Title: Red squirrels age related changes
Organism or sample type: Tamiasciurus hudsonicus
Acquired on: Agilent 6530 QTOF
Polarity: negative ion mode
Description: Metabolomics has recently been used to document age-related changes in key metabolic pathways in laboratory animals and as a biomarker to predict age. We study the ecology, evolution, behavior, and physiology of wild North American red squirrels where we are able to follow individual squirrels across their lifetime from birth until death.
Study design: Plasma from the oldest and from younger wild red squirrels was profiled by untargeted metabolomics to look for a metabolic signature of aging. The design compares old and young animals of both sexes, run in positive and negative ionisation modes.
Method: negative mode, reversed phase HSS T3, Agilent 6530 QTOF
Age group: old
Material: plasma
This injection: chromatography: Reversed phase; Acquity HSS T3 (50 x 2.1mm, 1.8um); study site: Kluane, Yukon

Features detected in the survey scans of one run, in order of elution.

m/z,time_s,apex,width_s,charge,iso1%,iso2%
236.009,295,1.2e4,11,-,-,-
437.050,295,2.4e3,9,1,30,54
441.061,295,2.0e3,8,1,31,-
336.899,295,1.9e3,9,-,-,-
201.802,295,1.8e3,9,-,-,-
342.887,295,8.2e3,9,1,12,-
238.006,295,4.0e3,11,-,-,-
481.975,295,2.1e3,9,1,32,72
134.061,296,1.1e4,9,1,11,-
580.132,296,5.7e3,7,1,37,-
303.923,296,3.4e3,10,-,-,-
574.114,296,3.0e3,7,1,35,-
341.893,296,3.0e3,9,-,-,-
557.260,296,2.5e3,5,1,31,-
261.043,296,8.1e3,8,1,16,-
447.078,296,2.4e3,4,-,-,-
189.076,297,3.4e3,7,-,-,-
308.009,297,2.6e3,11,-,-,-
314.025,297,1.7e3,13,-,-,-
355.071,298,5.0e3,11,1,18,-
398.904,298,1.8e3,11,-,-,-
529.109,299,2.7e3,5,1,35,-
160.842,299,9.7e3,24,-,-,-
369.082,301,9.9e3,4,1,13,-
281.124,301,4.1e3,4,-,-,-
188.035,301,1.8e3,9,-,-,-
175.095,302,2.6e3,7,-,-,-
205.839,302,1.7e3,26,-,-,-
249.134,303,5.9e3,5,1,11,-
121.030,304,2.8e3,5,-,-,-
197.029,306,1.7e3,3,-,-,-
275.015,306,3.2e3,9,-,-,-
203.087,308,2.4e3,8,-,-,-
345.119,309,3.3e3,5,-,-,-
275.010,309,2.4e3,8,-,-,-
335.090,310,2.1e3,4,-,-,-
293.115,310,3.8e3,10,1,18,-
137.024,311,4.3e3,6,-,-,-
222.076,311,2.4e3,9,1,22,-
355.067,312,1.0e4,5,1,18,-
